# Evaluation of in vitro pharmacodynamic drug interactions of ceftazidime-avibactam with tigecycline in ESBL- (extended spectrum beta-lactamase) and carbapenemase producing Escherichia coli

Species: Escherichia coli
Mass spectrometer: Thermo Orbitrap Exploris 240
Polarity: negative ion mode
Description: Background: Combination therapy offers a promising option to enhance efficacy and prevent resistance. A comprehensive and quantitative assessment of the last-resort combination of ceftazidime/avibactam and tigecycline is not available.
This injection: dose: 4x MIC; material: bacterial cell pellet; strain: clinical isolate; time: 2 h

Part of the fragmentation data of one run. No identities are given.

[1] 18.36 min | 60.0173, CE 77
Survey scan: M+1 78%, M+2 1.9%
strong (>30%): 60.017

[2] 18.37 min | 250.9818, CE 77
strong (>30%): 62.258 69.141 110.551 183.028

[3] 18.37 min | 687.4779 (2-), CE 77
strong (>30%): 253.218 255.233 281.249
medium (5-30%): 152.996 272.730 319.202 838.889

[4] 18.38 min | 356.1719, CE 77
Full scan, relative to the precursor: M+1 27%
strong (>30%): 61.989 65.028 68.251 93.550 250.428 287.912

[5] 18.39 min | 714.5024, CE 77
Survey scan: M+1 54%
strong (>30%): 78.959 253.217 281.249
medium (5-30%): 78.971 79.086 142.879 152.996 222.018 255.233 282.254 324.390 456.272 711.740

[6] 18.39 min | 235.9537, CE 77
strong (>30%): 53.611 57.761 58.605 192.117

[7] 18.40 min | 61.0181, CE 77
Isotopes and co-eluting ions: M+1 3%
strong (>30%): 61.018
weak (<5%): 60.993

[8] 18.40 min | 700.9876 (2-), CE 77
strong (>30%): 255.233 267.233 281.248
medium (5-30%): 152.996 173.759 253.219 256.236 282.250 361.754 526.839 1092.277

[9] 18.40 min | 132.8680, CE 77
strong (>30%): 132.868
medium (5-30%): 53.923 81.882 115.004 125.988 129.036 129.049

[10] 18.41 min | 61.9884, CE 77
strong (>30%): 61.988
medium (5-30%): 45.994

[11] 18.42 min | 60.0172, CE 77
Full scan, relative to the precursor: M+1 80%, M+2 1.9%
strong (>30%): 60.017

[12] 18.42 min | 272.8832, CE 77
strong (>30%): 99.926 116.929
medium (5-30%): 272.884
weak (<5%): 254.873

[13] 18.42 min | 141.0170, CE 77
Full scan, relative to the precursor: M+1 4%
strong (>30%): 59.014

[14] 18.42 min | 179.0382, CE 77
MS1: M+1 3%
strong (>30%): 60.401 69.372 77.089

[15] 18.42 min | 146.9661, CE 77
strong (>30%): 61.988
medium (5-30%): 52.682 53.188 62.398

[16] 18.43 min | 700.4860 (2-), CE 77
strong (>30%): 152.996 253.218 255.233 281.248
medium (5-30%): 145.244 154.627 253.777 516.883 943.920

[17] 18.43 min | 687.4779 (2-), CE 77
strong (>30%): 152.997 253.216 255.233 281.249
medium (5-30%): 310.445

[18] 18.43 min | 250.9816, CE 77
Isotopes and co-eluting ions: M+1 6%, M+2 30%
strong (>30%): 51.385 55.402 94.105 97.701 130.487

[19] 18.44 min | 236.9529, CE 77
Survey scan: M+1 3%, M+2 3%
strong (>30%): 99.926 116.929
weak (<5%): 76.971 100.934 162.916 170.037 177.904

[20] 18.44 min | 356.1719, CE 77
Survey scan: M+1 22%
strong (>30%): 50.852 61.988 66.641 89.632 90.491 116.052 154.406 254.185

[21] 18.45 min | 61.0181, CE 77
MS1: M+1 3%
strong (>30%): 61.018
weak (<5%): 60.993

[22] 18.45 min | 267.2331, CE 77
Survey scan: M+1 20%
strong (>30%): 267.234
medium (5-30%): 59.014

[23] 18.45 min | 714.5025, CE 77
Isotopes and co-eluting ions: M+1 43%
strong (>30%): 253.218 281.248
medium (5-30%): 78.959 88.871 125.072 152.997 255.234 267.235 282.253 349.954 408.780

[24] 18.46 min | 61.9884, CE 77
strong (>30%): 61.988
medium (5-30%): 45.994

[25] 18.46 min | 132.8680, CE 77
strong (>30%): 132.868
medium (5-30%): 56.007 115.004

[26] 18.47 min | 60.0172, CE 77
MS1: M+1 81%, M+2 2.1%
strong (>30%): 60.017
weak (<5%): 59.985

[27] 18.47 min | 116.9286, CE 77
strong (>30%): 99.926 116.929

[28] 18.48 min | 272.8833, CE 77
strong (>30%): 99.926 116.929
medium (5-30%): 272.884
weak (<5%): 254.872

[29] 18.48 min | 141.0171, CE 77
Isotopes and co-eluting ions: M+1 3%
strong (>30%): 59.014

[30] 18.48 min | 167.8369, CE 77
strong (>30%): 132.868
medium (5-30%): 66.828 105.629 109.633 111.070 148.366 167.837
